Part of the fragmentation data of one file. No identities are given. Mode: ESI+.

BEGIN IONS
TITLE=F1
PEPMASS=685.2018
102.1284 3
184.0742 100
185.0776 4
END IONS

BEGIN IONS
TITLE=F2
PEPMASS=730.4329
102.1284 3
184.0741 100
185.0776 4
END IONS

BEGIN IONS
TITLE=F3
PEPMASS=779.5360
102.1284 3
184.0742 100
185.0776 4
END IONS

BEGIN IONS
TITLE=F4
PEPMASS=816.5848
87.0448 10
89.0605 100
133.0868 65
177.1133 16
277.2181 7
283.2639 20
745.4770 6
781.1965 60
804.5568 28
END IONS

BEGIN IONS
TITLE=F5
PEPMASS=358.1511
57.0707 100
END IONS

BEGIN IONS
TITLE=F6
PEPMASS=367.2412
87.0450 7
89.0605 100
133.0868 63
177.1131 16
277.2178 9
283.2639 21
END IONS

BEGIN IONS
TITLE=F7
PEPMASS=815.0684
102.1284 3
184.0741 100
185.0774 4
782.5703 4
END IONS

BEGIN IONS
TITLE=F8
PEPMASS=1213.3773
184.0742 100
185.0774 4
782.5707 4
END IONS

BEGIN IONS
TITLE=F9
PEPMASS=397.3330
102.1284 3
184.0742 100
185.0774 4
END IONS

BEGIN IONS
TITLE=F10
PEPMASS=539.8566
184.0742 100
185.0774 4
END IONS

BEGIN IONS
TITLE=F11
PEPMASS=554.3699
184.0742 100
185.0774 4
END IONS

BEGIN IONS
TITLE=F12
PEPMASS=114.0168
55.0552 5
60.0563 50
67.0549 7
81.0312 3
90.0620 6
98.9635 19
103.1316 100
107.0853 5
111.1162 4
END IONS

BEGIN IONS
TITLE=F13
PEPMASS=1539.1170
184.0742 100
185.0774 4
END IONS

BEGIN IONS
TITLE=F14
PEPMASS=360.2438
102.1284 3
184.0742 100
185.0774 4
END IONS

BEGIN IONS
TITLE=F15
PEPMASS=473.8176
184.0742 100
185.0774 4
END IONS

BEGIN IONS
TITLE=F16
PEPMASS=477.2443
184.0742 100
185.0774 4
END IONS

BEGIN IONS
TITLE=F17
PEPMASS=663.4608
71.0863 16
85.1020 11
86.0972 26
90.9774 12
102.1284 84
146.9827 17
185.0774 100
357.1497 13
371.1648 10
445.3173 13
489.3439 16
520.3275 8
533.3705 21
577.3967 20
599.4948 8
605.5503 11
621.4233 20
625.5114 11
END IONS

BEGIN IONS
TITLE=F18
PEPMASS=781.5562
184.0742 100
185.0774 4
END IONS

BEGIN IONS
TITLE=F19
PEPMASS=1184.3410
184.0742 100
185.0777 4
782.5709 4
END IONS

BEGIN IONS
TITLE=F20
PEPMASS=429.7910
102.1283 3
184.0742 100
185.0777 4
END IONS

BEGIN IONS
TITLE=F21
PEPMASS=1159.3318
184.0741 100
185.0776 4
782.5705 4
END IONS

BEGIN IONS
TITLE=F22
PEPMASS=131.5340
57.0707 54
59.0605 6
69.0706 6
71.0862 17
83.0861 8
85.1019 12
86.0971 28
89.0604 46
90.9773 15
95.0863 4
102.1284 100
104.1077 5
END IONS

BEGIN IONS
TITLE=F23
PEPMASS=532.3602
184.0741 100
185.0776 4
END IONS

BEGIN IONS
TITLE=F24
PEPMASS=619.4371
102.1284 3
184.0741 100
185.0776 4
END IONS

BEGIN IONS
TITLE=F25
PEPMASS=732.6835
102.1284 3
184.0741 100
185.0776 4
END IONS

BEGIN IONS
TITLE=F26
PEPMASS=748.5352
184.0741 100
185.0776 4
END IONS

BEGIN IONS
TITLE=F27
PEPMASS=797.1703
102.1284 3
184.0741 100
185.0776 4
782.5705 4
END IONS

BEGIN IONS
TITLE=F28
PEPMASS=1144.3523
184.0741 100
185.0774 4
782.5695 4
END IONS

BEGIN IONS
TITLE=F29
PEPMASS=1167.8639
184.0741 100
185.0774 4
782.5695 4
END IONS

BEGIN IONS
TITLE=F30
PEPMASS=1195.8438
184.0741 100
185.0774 4
782.5695 4
END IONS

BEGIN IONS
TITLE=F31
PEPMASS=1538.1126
184.0741 100
185.0774 4
END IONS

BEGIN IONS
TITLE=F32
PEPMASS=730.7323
90.9771 100
106.9514 11
150.0148 3
158.9653 22
216.9246 22
218.9217 5
226.9533 30
232.8985 6
242.9270 5
END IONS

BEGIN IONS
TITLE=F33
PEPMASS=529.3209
102.1284 3
184.0741 100
185.0774 4
END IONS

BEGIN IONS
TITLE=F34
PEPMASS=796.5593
184.0741 100
185.0774 4
782.5695 4
END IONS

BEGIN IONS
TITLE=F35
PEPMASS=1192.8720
184.0741 100
185.0773 4
782.5692 4
END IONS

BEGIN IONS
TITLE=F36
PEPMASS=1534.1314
184.0741 100
185.0772 4
782.5696 4
END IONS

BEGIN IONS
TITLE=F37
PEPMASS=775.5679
184.0741 100
185.0773 4
END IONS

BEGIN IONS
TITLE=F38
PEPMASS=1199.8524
184.0741 100
185.0773 4
782.5701 4
END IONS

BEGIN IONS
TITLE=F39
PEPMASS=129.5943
84.9603 100
89.0606 4
END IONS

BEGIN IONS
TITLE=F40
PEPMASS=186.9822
184.0741 100
185.0773 4
END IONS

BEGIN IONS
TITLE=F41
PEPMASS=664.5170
98.9637 8
531.3910 100
575.4174 71
619.4430 15
END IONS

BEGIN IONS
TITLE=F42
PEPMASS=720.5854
184.0741 100
185.0773 4
END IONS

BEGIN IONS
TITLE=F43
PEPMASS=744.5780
184.0741 100
185.0773 4
END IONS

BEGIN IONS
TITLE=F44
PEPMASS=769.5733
184.0741 100
185.0773 4
END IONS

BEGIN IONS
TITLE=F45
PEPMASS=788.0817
184.0741 100
185.0773 4
782.5701 4
END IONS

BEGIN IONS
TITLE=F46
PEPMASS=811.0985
102.1284 3
184.0741 100
185.0773 4
782.5701 4
END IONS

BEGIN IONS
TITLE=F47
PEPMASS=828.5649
184.0741 100
185.0773 4
782.5701 4
END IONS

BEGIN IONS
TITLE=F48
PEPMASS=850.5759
146.9829 18
357.1494 13
577.3969 22
621.4235 22
665.4492 23
709.4780 24
723.4886 13
732.5555 16
753.5027 32
754.5274 18
760.5850 61
780.5573 40
781.1962 30
782.5706 100
786.6002 41
804.5573 13
808.5871 62
810.6002 47
END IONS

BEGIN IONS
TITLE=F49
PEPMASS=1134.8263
184.0741 100
185.0774 4
782.5709 4
END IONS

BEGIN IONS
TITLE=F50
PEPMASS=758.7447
80.9486 100
82.9457 20
96.9225 32
98.9198 9
112.8963 6
150.0148 4
216.9246 29
218.9217 7
232.8985 8
END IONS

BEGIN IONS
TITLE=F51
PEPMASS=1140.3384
184.0741 100
185.0774 4
782.5709 4
END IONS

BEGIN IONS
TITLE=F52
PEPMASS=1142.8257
86.0972 26
146.9828 18
533.3704 20
577.3970 20
621.4238 22
665.4496 22
707.1769 21
709.4781 25
732.5563 17
753.5033 33
758.5707 36
760.5848 62
780.5565 37
782.5709 100
786.6025 63
808.5856 63
810.6007 47
903.7435 24
END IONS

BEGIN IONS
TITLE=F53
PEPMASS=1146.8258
184.0741 100
185.0774 4
782.5709 4
END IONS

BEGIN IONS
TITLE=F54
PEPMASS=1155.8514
71.0863 17
85.1021 12
102.1284 100
371.1644 11
445.3170 14
489.3444 18
533.3704 22
577.3970 22
621.4238 23
665.4496 24
709.4781 27
753.5033 35
797.5316 18
877.7274 11
903.7435 30
1039.6503 12
1083.6750 13
1127.7007 11
END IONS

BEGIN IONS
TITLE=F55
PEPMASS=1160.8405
146.9828 18
599.4926 8
707.1769 21
721.4756 6
723.4895 13
732.5563 17
749.5084 9
751.5227 6
756.5546 6
760.5848 62
780.5565 37
781.1955 30
782.5709 100
804.5582 12
808.5856 63
810.6007 38
834.6024 7
836.6162 6
END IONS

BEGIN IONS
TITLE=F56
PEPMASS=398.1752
102.1283 4
184.0741 100
185.0773 4
END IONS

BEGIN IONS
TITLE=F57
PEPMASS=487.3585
102.1283 4
184.0741 100
185.0773 4
END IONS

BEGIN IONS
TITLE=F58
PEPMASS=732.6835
102.1283 4
184.0741 100
185.0773 4
END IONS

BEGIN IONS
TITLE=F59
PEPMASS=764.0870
184.0741 100
185.0773 4
END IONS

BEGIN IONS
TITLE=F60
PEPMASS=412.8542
80.9486 76
82.9457 15
90.9771 100
96.9225 24
98.9198 6
106.9514 11
112.8963 4
150.0148 3
158.9653 22
216.9246 22
218.9217 5
226.9533 30
232.8985 6
242.9270 5
END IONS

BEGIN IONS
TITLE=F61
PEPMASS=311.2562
57.0707 100
81.0706 6
89.0604 93
104.1077 12
133.0868 58
177.1135 12
184.1402 14
283.2630 10
END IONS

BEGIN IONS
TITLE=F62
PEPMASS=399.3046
184.0742 100
185.0773 3
END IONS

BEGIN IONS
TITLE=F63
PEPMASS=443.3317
102.1283 4
184.0742 100
185.0773 3
END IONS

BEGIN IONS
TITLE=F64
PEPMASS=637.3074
102.1283 4
184.0742 100
185.0773 3
END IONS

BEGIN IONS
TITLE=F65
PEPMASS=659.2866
86.0971 27
89.0604 37
95.0864 4
102.1283 100
103.1316 4
104.1077 5
133.0868 23
184.1114 26
184.1402 5
339.2902 8
498.3153 6
531.3889 4
577.5174 4
586.3674 6
597.4800 3
605.5507 9
659.2908 10
END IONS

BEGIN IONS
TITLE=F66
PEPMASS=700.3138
102.1283 4
184.0742 100
185.0773 3
END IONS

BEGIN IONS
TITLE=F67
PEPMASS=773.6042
184.0742 100
185.0773 3
END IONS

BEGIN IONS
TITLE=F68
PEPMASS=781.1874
184.0742 100
185.0773 3
END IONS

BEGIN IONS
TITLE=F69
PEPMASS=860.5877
57.0349 100
58.0667 7
73.0475 11
281.0518 4
401.2911 23
445.3167 37
489.3440 46
533.3709 57
577.3970 58
621.4225 56
665.4484 62
709.4776 67
715.5521 3
747.4971 4
747.6089 6
753.5030 39
797.5316 46
841.5559 29
END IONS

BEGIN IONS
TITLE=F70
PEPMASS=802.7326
80.9486 76
82.9457 15
90.9771 100
96.9225 24
98.9198 6
106.9514 11
112.8963 4
150.0148 3
158.9653 22
216.9246 22
218.9217 5
226.9533 30
232.8985 6
242.9270 5
END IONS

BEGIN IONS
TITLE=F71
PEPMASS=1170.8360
184.0741 100
185.0773 4
782.5701 4
END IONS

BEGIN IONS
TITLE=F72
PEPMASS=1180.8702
184.0742 100
185.0774 4
782.5701 4
END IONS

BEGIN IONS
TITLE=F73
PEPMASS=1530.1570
102.1284 4
184.0742 100
185.0774 4
782.5701 4
END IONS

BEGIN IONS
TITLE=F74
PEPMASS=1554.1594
184.0741 100
185.0773 4
782.5701 4
END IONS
